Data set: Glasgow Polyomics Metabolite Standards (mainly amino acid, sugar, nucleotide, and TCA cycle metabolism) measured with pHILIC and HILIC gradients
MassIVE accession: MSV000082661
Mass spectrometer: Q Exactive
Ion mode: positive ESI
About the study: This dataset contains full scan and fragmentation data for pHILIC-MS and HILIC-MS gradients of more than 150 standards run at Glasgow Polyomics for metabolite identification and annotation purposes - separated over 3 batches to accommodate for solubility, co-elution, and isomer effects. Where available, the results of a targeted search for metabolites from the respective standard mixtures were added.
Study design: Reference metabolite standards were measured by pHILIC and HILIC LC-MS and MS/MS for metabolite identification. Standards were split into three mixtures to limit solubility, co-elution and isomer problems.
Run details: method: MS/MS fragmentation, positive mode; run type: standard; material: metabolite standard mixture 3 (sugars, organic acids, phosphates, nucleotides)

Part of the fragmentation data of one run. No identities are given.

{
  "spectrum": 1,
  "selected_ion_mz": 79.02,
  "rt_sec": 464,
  "peakList": [[61.011, 26], [62.019, 8], [62.990, 4], [63.998, 100], [79.021, 85]]
}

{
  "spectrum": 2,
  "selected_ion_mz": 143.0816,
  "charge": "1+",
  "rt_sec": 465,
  "peakList": [[56.050, 23], [57.034, 11], [70.029, 25], [80.050, 43], [82.065, 69], [84.044, 96], [108.044, 62], [125.071, 100], [126.055, 38], [143.082, 15]]
}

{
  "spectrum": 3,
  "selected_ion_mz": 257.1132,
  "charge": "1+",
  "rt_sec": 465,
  "peakList": [[55.018, 24], [67.054, 27], [68.050, 45], [73.028, 23], [80.050, 100], [94.065, 32], [96.044, 35], [152.071, 38], [222.076, 24], [239.103, 42]]
}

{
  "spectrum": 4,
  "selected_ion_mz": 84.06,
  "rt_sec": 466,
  "peakList": [[53.003, 100], [53.998, 4], [55.055, 2], [56.002, 2], [56.050, 84], [56.087, 2], [59.049, 3], [71.063, 2], [73.900, 2], [74.096, 4]]
}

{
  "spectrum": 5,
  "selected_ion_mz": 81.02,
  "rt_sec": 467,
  "peakList": [[61.011, 1], [63.007, 26], [64.014, 8], [64.986, 4], [65.994, 100], [81.017, 85]]
}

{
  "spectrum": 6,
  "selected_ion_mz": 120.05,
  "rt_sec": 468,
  "peakList": [[61.011, 13], [62.019, 3], [62.990, 2], [63.998, 45], [79.021, 100]]
}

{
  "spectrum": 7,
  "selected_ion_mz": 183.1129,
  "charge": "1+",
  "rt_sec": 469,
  "peakList": [[53.039, 25], [56.050, 4], [67.042, 4], [80.049, 39], [82.065, 69], [98.060, 4], [108.044, 100], [125.071, 99], [166.086, 31], [183.113, 15]]
}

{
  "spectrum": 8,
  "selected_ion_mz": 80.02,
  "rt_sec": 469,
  "peakList": [[53.039, 4], [62.010, 18], [62.014, 46], [62.990, 4], [63.018, 5], [63.022, 13], [63.998, 100], [64.997, 70], [65.001, 83], [80.021, 58]]
}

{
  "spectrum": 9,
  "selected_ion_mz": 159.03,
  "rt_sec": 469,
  "peakList": [[61.011, 9], [62.019, 2], [62.990, 1], [63.007, 9], [63.998, 27], [64.986, 1], [65.994, 26], [79.021, 100], [80.025, 2], [81.017, 94]]
}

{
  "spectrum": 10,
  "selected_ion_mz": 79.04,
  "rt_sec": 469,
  "peakList": [[61.011, 24], [62.019, 7], [62.990, 4], [63.998, 100]]
}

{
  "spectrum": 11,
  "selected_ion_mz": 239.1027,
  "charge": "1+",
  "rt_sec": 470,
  "peakList": [[67.054, 18], [80.050, 100], [93.057, 26], [94.065, 27], [108.044, 29], [123.055, 23], [176.071, 17], [196.097, 20], [222.076, 29], [239.102, 18]]
}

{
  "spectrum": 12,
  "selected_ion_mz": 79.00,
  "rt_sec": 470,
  "peakList": [[61.011, 23], [62.019, 7], [62.990, 4], [63.998, 100]]
}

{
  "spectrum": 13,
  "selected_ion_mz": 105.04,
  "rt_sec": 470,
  "peakList": [[51.023, 2], [53.039, 11], [58.995, 1], [62.990, 100], [63.998, 2], [64.016, 5], [77.039, 1], [87.026, 3], [95.049, 1], [105.037, 77]]
}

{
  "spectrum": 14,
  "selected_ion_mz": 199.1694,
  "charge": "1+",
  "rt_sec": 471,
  "peakList": [[53.003, 11], [55.055, 18], [57.070, 2], [67.054, 2], [69.070, 100], [71.049, 3], [74.096, 1], [83.086, 5], [111.117, 31]]
}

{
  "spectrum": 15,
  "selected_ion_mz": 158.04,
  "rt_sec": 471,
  "peakList": [[61.011, 8], [62.010, 2], [62.014, 6], [62.019, 2], [63.998, 38], [64.997, 7], [65.001, 9], [79.021, 100], [80.021, 26], [80.025, 72]]
}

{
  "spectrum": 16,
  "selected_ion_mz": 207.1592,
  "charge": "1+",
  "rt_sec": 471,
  "peakList": [[53.003, 9], [55.055, 29], [57.070, 62], [73.065, 7], [83.086, 4], [89.060, 100], [101.096, 11], [107.071, 7], [130.087, 3], [133.086, 6]]
}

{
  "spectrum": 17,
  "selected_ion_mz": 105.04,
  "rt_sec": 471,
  "peakList": [[51.023, 2], [53.039, 12], [62.990, 100], [63.998, 8], [64.016, 6], [85.011, 1], [105.037, 64]]
}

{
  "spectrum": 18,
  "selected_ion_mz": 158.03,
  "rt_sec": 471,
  "peakList": [[61.011, 9], [62.010, 2], [62.014, 6], [62.019, 2], [63.998, 38], [64.997, 7], [65.001, 9], [79.021, 100], [80.021, 27], [80.025, 70]]
}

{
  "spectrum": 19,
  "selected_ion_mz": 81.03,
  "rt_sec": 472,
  "peakList": [[61.011, 1], [63.007, 24], [64.014, 7], [64.986, 4], [65.994, 100]]
}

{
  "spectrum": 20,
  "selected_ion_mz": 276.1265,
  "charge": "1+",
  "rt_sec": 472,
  "peakList": [[56.050, 42], [58.995, 100], [67.054, 37], [69.070, 17], [81.070, 17], [86.006, 36], [86.990, 20], [91.054, 36], [93.070, 25], [97.011, 38]]
}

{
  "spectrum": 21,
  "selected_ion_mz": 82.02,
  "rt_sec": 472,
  "peakList": [[62.014, 1], [64.010, 32], [64.986, 2], [65.018, 9], [65.994, 63], [66.997, 55], [80.050, 1], [82.020, 100]]
}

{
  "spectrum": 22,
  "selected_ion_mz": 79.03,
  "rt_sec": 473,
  "peakList": [[61.011, 23], [62.019, 7], [62.990, 4], [63.998, 100]]
}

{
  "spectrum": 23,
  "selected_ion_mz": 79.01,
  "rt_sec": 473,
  "peakList": [[61.011, 24], [62.019, 8], [62.990, 3], [63.998, 100]]
}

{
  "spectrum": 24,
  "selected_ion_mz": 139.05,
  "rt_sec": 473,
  "peakList": [[61.011, 9], [61.040, 10], [62.019, 2], [62.990, 1], [63.998, 29], [79.021, 100]]
}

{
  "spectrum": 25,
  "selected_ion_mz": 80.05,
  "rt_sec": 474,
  "peakList": [[61.011, 1], [62.010, 17], [62.014, 44], [62.990, 4], [63.018, 5], [63.022, 14], [63.998, 100], [64.997, 71], [65.001, 82], [80.049, 13]]
}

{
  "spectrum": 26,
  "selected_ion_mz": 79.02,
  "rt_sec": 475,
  "peakList": [[61.011, 22], [62.019, 8], [62.990, 3], [63.998, 100], [79.021, 76]]
}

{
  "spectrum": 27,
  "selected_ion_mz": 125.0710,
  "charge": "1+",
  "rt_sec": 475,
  "peakList": [[53.003, 2], [53.039, 12], [56.050, 6], [67.042, 3], [80.050, 55], [82.065, 21], [96.044, 4], [108.044, 100], [123.055, 9], [125.071, 11]]
}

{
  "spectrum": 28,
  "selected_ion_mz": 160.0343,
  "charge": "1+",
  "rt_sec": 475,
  "peakList": [[63.007, 10], [63.998, 33], [65.001, 9], [65.994, 37], [66.997, 9], [79.021, 81], [80.021, 29], [80.025, 72], [81.017, 100], [82.020, 71]]
}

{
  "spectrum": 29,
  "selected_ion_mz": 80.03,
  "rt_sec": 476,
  "peakList": [[61.011, 1], [62.010, 17], [62.014, 43], [62.990, 4], [63.018, 5], [63.022, 12], [63.998, 100], [64.997, 71], [65.001, 82]]
}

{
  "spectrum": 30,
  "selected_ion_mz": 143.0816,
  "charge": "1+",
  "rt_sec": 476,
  "peakList": [[56.050, 26], [57.034, 14], [70.029, 25], [80.049, 49], [82.065, 74], [84.044, 100], [108.044, 62], [125.071, 84], [126.055, 37], [143.082, 14]]
}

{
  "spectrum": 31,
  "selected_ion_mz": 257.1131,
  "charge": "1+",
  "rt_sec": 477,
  "peakList": [[53.039, 26], [55.018, 28], [68.050, 35], [80.050, 100], [94.065, 29], [96.044, 26], [108.044, 39], [125.071, 36], [152.071, 28], [239.103, 37]]
}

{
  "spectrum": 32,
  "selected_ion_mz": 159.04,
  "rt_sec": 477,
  "peakList": [[61.011, 10], [62.019, 2], [62.990, 1], [63.007, 10], [63.998, 30], [64.986, 1], [65.994, 28], [79.021, 100], [80.025, 1], [81.017, 96]]
}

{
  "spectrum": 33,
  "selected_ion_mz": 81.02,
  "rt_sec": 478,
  "peakList": [[61.011, 1], [63.007, 24], [64.015, 9], [64.986, 4], [65.994, 100], [81.017, 81]]
}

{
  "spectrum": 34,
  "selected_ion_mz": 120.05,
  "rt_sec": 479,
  "peakList": [[61.011, 13], [62.019, 4], [62.990, 2], [63.998, 52], [79.021, 100]]
}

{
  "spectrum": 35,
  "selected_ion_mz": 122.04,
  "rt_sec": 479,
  "peakList": [[63.007, 14], [64.014, 4], [64.986, 2], [65.994, 50], [80.025, 1], [81.017, 100]]
}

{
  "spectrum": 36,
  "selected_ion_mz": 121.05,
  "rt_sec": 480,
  "peakList": [[61.011, 13], [62.010, 4], [62.014, 11], [62.019, 4], [63.998, 69], [64.997, 16], [65.001, 19], [79.021, 100], [80.021, 32], [80.025, 85]]
}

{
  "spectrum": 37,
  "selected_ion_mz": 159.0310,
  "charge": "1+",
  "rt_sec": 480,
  "peakList": [[61.011, 10], [62.019, 2], [62.990, 1], [63.007, 8], [63.998, 30], [64.986, 2], [65.994, 29], [79.021, 100], [80.025, 1], [81.017, 93]]
}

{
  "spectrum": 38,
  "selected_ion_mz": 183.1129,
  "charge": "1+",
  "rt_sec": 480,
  "peakList": [[53.039, 24], [55.018, 4], [67.042, 5], [80.050, 39], [82.065, 77], [98.060, 5], [108.044, 100], [125.071, 98], [166.086, 32], [183.113, 15]]
}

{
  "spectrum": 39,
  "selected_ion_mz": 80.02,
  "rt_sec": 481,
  "peakList": [[61.011, 1], [62.010, 16], [62.014, 41], [62.990, 4], [63.018, 5], [63.022, 12], [63.998, 100], [64.997, 65], [65.001, 79], [80.021, 51]]
}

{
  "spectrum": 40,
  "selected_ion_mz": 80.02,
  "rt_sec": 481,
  "peakList": [[61.011, 1], [62.010, 17], [62.014, 45], [62.990, 3], [63.018, 5], [63.022, 14], [63.998, 100], [64.997, 69], [65.001, 85], [80.021, 55]]
}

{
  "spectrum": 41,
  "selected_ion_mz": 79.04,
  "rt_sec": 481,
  "peakList": [[61.011, 24], [62.019, 8], [62.990, 4], [63.998, 100]]
}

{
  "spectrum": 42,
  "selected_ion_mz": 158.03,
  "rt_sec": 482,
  "peakList": [[61.011, 9], [62.010, 3], [62.014, 6], [62.019, 2], [63.998, 42], [64.997, 8], [65.001, 10], [79.021, 100], [80.021, 26], [80.025, 69]]
}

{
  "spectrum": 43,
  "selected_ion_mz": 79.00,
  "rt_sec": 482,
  "peakList": [[61.011, 23], [62.019, 7], [62.990, 4], [63.998, 100]]
}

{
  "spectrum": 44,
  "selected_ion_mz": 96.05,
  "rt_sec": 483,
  "peakList": [[61.011, 12], [62.019, 3], [62.990, 1], [63.998, 35], [79.021, 100]]
}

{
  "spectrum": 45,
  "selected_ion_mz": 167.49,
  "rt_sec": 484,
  "peakList": [[57.935, 11], [59.931, 21], [61.011, 33], [62.019, 35], [62.990, 100], [72.937, 15], [78.014, 72], [79.021, 40], [90.948, 16], [125.961, 10]]
}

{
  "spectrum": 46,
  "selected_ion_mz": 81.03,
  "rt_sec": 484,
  "peakList": [[63.007, 25], [64.015, 7], [64.986, 4], [65.994, 100]]
}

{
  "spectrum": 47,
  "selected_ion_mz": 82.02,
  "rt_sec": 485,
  "peakList": [[62.014, 1], [63.007, 1], [64.010, 31], [64.986, 2], [65.018, 10], [65.994, 68], [66.997, 52], [67.042, 1], [80.050, 1], [82.020, 100]]
}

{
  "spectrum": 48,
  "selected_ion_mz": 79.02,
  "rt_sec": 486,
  "peakList": [[61.011, 24], [62.019, 7], [62.990, 4], [63.998, 100], [79.021, 75]]
}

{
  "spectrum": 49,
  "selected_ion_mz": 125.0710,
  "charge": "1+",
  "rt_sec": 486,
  "peakList": [[53.003, 3], [53.039, 12], [56.050, 6], [67.042, 4], [80.050, 53], [82.065, 20], [96.044, 4], [108.045, 100], [123.055, 10], [125.071, 12]]
}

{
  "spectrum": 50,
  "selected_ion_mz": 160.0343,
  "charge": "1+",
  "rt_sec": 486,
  "peakList": [[63.007, 8], [63.998, 34], [64.997, 9], [65.001, 10], [65.994, 40], [79.021, 77], [80.021, 26], [80.025, 66], [81.017, 100], [82.020, 68]]
}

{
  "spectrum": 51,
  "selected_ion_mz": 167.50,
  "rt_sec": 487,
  "peakList": [[55.935, 12], [57.935, 11], [59.931, 28], [61.011, 36], [62.019, 39], [62.990, 100], [72.937, 15], [78.013, 71], [79.021, 40], [90.948, 15]]
}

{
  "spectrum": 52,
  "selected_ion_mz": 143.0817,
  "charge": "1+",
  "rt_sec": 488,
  "peakList": [[56.050, 27], [57.034, 12], [70.029, 25], [80.049, 44], [82.065, 76], [84.044, 100], [108.044, 63], [125.071, 90], [126.055, 38], [143.082, 12]]
}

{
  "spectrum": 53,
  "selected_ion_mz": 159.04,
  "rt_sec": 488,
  "peakList": [[61.011, 9], [62.019, 2], [63.007, 9], [63.998, 29], [64.986, 1], [65.994, 29], [79.021, 100], [80.025, 1], [81.017, 94]]
}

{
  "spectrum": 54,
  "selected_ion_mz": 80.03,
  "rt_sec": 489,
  "peakList": [[61.011, 1], [62.010, 16], [62.014, 44], [62.990, 4], [63.018, 4], [63.022, 13], [63.998, 100], [64.997, 67], [65.001, 80]]
}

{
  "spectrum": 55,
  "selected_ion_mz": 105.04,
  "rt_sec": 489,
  "peakList": [[62.990, 21], [63.998, 100], [64.016, 27], [90.034, 5]]
}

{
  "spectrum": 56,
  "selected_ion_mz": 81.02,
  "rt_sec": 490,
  "peakList": [[61.011, 1], [63.007, 23], [64.014, 7], [64.986, 4], [65.994, 100], [81.017, 77]]
}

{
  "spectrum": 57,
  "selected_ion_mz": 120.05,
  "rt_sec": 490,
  "peakList": [[61.011, 14], [62.019, 4], [62.990, 2], [63.998, 54], [79.021, 100]]
}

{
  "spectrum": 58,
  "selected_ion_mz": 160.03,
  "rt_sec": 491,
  "peakList": [[63.007, 9], [63.998, 33], [65.001, 10], [65.994, 39], [66.997, 10], [79.021, 77], [80.021, 27], [80.025, 74], [81.017, 100], [82.020, 68]]
}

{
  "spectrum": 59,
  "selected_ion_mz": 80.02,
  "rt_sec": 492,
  "peakList": [[62.010, 15], [62.014, 45], [62.990, 3], [63.018, 5], [63.022, 13], [63.998, 100], [64.997, 69], [65.001, 85], [80.021, 54]]
}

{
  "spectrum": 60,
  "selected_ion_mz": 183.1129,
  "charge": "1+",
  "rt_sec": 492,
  "peakList": [[53.039, 24], [56.050, 5], [67.042, 6], [80.049, 41], [82.065, 74], [98.060, 4], [108.044, 100], [125.071, 94], [166.086, 33], [183.113, 17]]
}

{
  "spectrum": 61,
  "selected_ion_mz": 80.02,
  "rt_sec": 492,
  "peakList": [[61.011, 1], [62.010, 16], [62.014, 43], [62.990, 4], [63.018, 5], [63.022, 13], [63.998, 100], [64.997, 66], [65.001, 84], [80.021, 54]]
}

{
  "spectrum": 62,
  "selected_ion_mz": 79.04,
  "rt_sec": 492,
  "peakList": [[61.011, 23], [62.019, 7], [62.990, 4], [63.998, 100]]
}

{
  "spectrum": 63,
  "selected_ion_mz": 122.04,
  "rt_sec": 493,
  "peakList": [[63.007, 14], [64.014, 4], [64.986, 2], [65.994, 51], [80.025, 1], [81.017, 100]]
}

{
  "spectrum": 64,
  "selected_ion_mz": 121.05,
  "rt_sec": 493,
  "peakList": [[61.011, 14], [62.010, 5], [62.014, 12], [62.019, 4], [63.998, 73], [64.997, 16], [65.001, 20], [79.021, 100], [80.021, 32], [80.025, 88]]
}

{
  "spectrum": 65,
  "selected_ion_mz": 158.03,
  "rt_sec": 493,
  "peakList": [[61.011, 9], [62.010, 2], [62.014, 7], [62.019, 2], [63.998, 41], [64.997, 8], [65.001, 11], [79.021, 100], [80.021, 27], [80.025, 71]]
}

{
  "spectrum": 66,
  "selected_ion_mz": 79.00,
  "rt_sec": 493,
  "peakList": [[61.011, 24], [62.019, 8], [62.990, 4], [63.998, 100]]
}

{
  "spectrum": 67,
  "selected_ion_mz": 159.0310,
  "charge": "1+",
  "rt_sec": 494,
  "peakList": [[61.011, 8], [62.019, 2], [62.990, 1], [63.007, 8], [63.998, 27], [65.994, 29], [79.021, 100], [80.025, 1], [81.017, 95]]
}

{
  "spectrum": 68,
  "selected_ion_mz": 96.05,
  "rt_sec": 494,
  "peakList": [[61.011, 12], [62.019, 3], [62.990, 2], [63.998, 38], [79.021, 100]]
}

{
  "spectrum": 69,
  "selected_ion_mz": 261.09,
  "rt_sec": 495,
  "peakList": [[53.039, 22], [80.049, 41], [82.065, 68], [85.040, 15], [97.040, 76], [108.044, 100], [125.071, 94], [166.086, 28], [183.113, 39], [243.080, 33]]
}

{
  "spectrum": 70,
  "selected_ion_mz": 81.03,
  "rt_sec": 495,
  "peakList": [[61.011, 1], [63.007, 24], [64.014, 7], [64.986, 4], [65.994, 100]]
}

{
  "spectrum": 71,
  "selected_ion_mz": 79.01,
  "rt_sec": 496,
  "peakList": [[61.011, 23], [62.019, 7], [62.990, 4], [63.998, 100]]
}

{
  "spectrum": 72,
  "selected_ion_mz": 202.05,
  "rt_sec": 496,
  "peakList": [[53.039, 4], [78.034, 2], [80.050, 33], [96.044, 25], [111.032, 2], [124.039, 100]]
}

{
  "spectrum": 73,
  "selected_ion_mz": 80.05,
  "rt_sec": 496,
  "peakList": [[61.011, 1], [62.010, 16], [62.014, 43], [62.990, 4], [63.018, 5], [63.022, 14], [63.998, 100], [64.997, 69], [65.001, 84], [80.049, 11]]
}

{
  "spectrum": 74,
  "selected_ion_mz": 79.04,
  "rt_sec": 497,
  "peakList": [[61.011, 23], [62.019, 7], [62.990, 4], [63.998, 100]]
}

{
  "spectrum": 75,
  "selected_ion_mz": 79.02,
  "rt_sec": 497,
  "peakList": [[61.011, 24], [62.019, 8], [62.990, 4], [63.998, 100], [79.021, 73]]
}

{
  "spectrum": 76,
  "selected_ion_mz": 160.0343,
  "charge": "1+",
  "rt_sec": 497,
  "peakList": [[63.007, 10], [63.998, 32], [65.001, 8], [65.994, 41], [66.997, 9], [79.021, 78], [80.021, 24], [80.025, 68], [81.017, 100], [82.020, 68]]
}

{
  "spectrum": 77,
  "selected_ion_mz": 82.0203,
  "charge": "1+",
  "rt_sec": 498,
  "peakList": [[62.014, 2], [64.010, 32], [64.986, 2], [65.018, 10], [65.994, 69], [66.997, 57], [80.050, 1], [82.020, 100]]
}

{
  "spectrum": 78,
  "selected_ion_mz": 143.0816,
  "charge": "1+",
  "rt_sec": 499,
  "peakList": [[56.050, 28], [57.034, 11], [70.029, 25], [80.049, 46], [82.065, 70], [84.044, 100], [108.044, 60], [125.071, 89], [126.055, 30], [143.082, 13]]
}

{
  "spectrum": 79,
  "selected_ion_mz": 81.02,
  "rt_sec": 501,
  "peakList": [[63.007, 23], [64.014, 8], [64.986, 3], [65.994, 100], [81.017, 79]]
}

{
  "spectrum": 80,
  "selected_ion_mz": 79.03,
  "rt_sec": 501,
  "peakList": [[61.011, 23], [62.019, 8], [62.990, 4], [63.998, 100]]
}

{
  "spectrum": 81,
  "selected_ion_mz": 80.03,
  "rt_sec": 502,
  "peakList": [[62.010, 15], [62.014, 42], [62.990, 3], [63.018, 5], [63.022, 12], [63.998, 100], [64.997, 66], [65.001, 80]]
}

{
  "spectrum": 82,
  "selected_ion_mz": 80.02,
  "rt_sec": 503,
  "peakList": [[61.011, 1], [62.010, 14], [62.014, 43], [62.990, 4], [63.018, 4], [63.022, 14], [63.998, 100], [64.997, 63], [65.001, 79], [80.021, 49]]
}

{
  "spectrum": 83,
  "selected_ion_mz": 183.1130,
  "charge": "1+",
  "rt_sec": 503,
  "peakList": [[53.039, 24], [56.050, 4], [67.042, 6], [80.049, 45], [82.065, 73], [98.060, 5], [108.044, 100], [125.071, 91], [166.086, 33], [183.113, 15]]
}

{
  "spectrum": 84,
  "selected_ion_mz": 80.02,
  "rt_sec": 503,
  "peakList": [[61.011, 1], [62.010, 15], [62.014, 42], [62.990, 4], [63.018, 5], [63.022, 12], [63.998, 100], [64.997, 64], [65.001, 81], [80.021, 50]]
}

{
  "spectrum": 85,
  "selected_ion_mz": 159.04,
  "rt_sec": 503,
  "peakList": [[61.011, 10], [62.019, 3], [62.990, 1], [63.007, 8], [63.998, 32], [64.986, 1], [65.994, 30], [79.021, 100], [80.025, 2], [81.017, 100]]
}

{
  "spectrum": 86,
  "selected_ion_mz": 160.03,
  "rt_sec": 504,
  "peakList": [[63.007, 9], [63.998, 32], [65.001, 10], [65.994, 40], [66.997, 8], [79.021, 78], [80.021, 26], [80.025, 76], [81.017, 100], [82.020, 72]]
}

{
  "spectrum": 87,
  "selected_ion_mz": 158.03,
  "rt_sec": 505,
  "peakList": [[61.011, 9], [62.010, 2], [62.014, 7], [62.019, 2], [63.998, 41], [64.997, 7], [65.001, 9], [79.021, 100], [80.021, 25], [80.025, 72]]
}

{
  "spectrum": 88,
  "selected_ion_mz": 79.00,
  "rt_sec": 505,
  "peakList": [[61.011, 23], [62.019, 7], [62.990, 4], [63.998, 100]]
}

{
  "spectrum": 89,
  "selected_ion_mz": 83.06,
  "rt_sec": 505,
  "peakList": [[50.990, 11], [63.007, 15], [64.014, 6], [65.006, 26], [66.014, 8], [66.985, 3], [66.990, 1], [66.997, 3], [67.993, 100], [67.998, 57]]
}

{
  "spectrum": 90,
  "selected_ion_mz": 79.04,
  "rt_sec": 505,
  "peakList": [[61.011, 24], [62.019, 7], [62.990, 4], [63.998, 100]]
}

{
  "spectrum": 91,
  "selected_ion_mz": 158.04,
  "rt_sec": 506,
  "peakList": [[61.011, 8], [62.010, 2], [62.014, 6], [62.019, 3], [63.998, 43], [64.997, 8], [65.001, 9], [79.021, 100], [80.021, 26], [80.025, 70]]
}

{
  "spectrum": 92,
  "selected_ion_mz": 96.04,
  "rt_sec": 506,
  "peakList": [[61.011, 13], [62.019, 3], [62.990, 1], [63.998, 37], [79.021, 100]]
}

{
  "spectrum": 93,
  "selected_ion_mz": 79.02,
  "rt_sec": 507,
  "peakList": [[61.011, 23], [62.019, 7], [62.990, 4], [63.998, 100], [79.021, 73]]
}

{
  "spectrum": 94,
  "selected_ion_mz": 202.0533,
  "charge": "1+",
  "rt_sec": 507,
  "peakList": [[53.039, 4], [78.034, 2], [80.049, 33], [96.044, 23], [111.032, 2], [124.039, 100]]
}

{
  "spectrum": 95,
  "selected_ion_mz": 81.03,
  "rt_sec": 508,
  "peakList": [[61.011, 1], [63.007, 25], [64.015, 8], [64.986, 4], [65.994, 100]]
}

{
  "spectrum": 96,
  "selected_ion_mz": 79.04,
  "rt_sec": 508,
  "peakList": [[61.011, 23], [62.019, 7], [62.990, 4], [63.998, 100]]
}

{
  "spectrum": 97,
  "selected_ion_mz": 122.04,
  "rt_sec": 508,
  "peakList": [[63.007, 14], [64.014, 4], [64.986, 2], [65.994, 49], [80.025, 1], [81.017, 100]]
}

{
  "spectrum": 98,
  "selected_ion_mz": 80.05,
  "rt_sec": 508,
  "peakList": [[62.010, 17], [62.014, 42], [62.990, 4], [63.018, 5], [63.022, 12], [63.998, 100], [64.997, 69], [65.001, 82], [80.049, 13]]
}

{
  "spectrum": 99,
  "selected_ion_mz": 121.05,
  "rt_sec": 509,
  "peakList": [[61.011, 13], [62.010, 4], [62.014, 12], [62.019, 3], [63.998, 71], [64.997, 15], [65.001, 19], [79.021, 100], [80.021, 33], [80.025, 87]]
}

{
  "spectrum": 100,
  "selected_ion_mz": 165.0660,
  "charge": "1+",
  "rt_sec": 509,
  "peakList": [[53.039, 5], [78.034, 2], [80.049, 40], [96.044, 28], [111.031, 3], [124.039, 100]]
}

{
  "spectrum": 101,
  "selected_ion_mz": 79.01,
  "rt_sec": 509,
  "peakList": [[61.011, 24], [62.019, 7], [62.990, 4], [63.998, 100]]
}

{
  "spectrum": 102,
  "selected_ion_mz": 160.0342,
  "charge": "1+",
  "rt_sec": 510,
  "peakList": [[63.007, 9], [63.998, 34], [65.001, 9], [65.994, 39], [66.997, 9], [79.021, 79], [80.021, 26], [80.025, 75], [81.017, 100], [82.020, 72]]
}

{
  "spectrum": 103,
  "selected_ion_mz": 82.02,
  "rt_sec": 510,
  "peakList": [[62.014, 1], [63.007, 1], [64.010, 30], [64.986, 2], [65.018, 9], [65.994, 65], [66.997, 54], [80.049, 1], [82.020, 100]]
}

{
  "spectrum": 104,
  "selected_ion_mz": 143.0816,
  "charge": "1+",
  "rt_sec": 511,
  "peakList": [[53.039, 12], [56.050, 25], [57.034, 11], [70.029, 23], [80.049, 47], [82.065, 68], [84.044, 100], [108.044, 62], [125.071, 86], [126.055, 34]]
}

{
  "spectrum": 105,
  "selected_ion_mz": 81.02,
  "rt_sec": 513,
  "peakList": [[61.011, 1], [63.007, 24], [64.014, 7], [64.986, 4], [65.994, 100], [81.017, 80]]
}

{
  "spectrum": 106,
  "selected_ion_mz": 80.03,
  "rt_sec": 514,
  "peakList": [[61.011, 1], [62.010, 15], [62.014, 40], [62.990, 4], [63.018, 5], [63.022, 13], [63.998, 100], [64.997, 67], [65.001, 84]]
}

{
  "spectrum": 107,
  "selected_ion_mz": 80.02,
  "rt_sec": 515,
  "peakList": [[61.011, 1], [62.010, 15], [62.014, 42], [62.990, 3], [63.018, 5], [63.022, 14], [63.998, 100], [64.997, 65], [65.001, 79], [80.021, 51]]
}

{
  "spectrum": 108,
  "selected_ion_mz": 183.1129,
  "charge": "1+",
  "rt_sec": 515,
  "peakList": [[53.039, 23], [55.018, 4], [67.042, 5], [80.050, 40], [82.065, 76], [98.060, 5], [108.044, 100], [125.071, 97], [166.086, 35], [183.113, 14]]
}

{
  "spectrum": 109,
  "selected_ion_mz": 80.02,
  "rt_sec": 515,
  "peakList": [[61.011, 1], [62.010, 14], [62.014, 42], [62.990, 3], [63.018, 5], [63.022, 13], [63.998, 100], [64.997, 68], [65.001, 79], [80.021, 53]]
}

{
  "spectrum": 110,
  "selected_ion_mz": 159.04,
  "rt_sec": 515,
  "peakList": [[61.011, 10], [62.019, 2], [62.990, 1], [63.007, 9], [63.998, 29], [64.986, 1], [65.994, 29], [79.021, 100], [80.025, 2], [81.017, 96]]
}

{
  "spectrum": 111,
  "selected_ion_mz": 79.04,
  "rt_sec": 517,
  "peakList": [[61.011, 23], [62.019, 7], [62.990, 3], [63.998, 100]]
}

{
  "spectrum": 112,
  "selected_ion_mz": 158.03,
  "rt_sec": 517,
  "peakList": [[61.011, 8], [62.014, 6], [62.019, 2], [62.990, 2], [63.998, 39], [64.997, 8], [65.001, 9], [79.021, 100], [80.021, 26], [80.025, 70]]
}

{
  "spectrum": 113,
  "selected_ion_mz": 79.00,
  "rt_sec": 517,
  "peakList": [[61.011, 23], [62.019, 7], [62.990, 4], [63.998, 100]]
}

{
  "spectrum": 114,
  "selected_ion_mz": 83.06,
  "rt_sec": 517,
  "peakList": [[50.991, 13], [53.974, 2], [59.050, 2], [63.007, 12], [64.015, 4], [65.006, 25], [66.014, 7], [66.985, 4], [67.993, 100], [67.998, 59]]
}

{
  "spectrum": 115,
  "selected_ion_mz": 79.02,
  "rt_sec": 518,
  "peakList": [[61.011, 24], [62.019, 7], [62.990, 4], [63.998, 100], [79.021, 76]]
}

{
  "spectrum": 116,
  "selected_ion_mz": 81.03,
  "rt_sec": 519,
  "peakList": [[61.011, 1], [63.007, 24], [64.014, 7], [64.986, 4], [65.994, 100]]
}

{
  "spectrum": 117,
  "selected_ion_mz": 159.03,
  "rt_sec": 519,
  "peakList": [[61.011, 9], [62.019, 2], [62.990, 2], [63.007, 9], [63.998, 31], [64.986, 2], [65.994, 29], [79.021, 100], [81.017, 99]]
}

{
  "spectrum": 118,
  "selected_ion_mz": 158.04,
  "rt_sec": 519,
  "peakList": [[61.011, 8], [62.010, 2], [62.014, 6], [62.019, 2], [63.998, 39], [64.997, 7], [65.001, 9], [79.021, 100], [80.021, 27], [80.025, 70]]
}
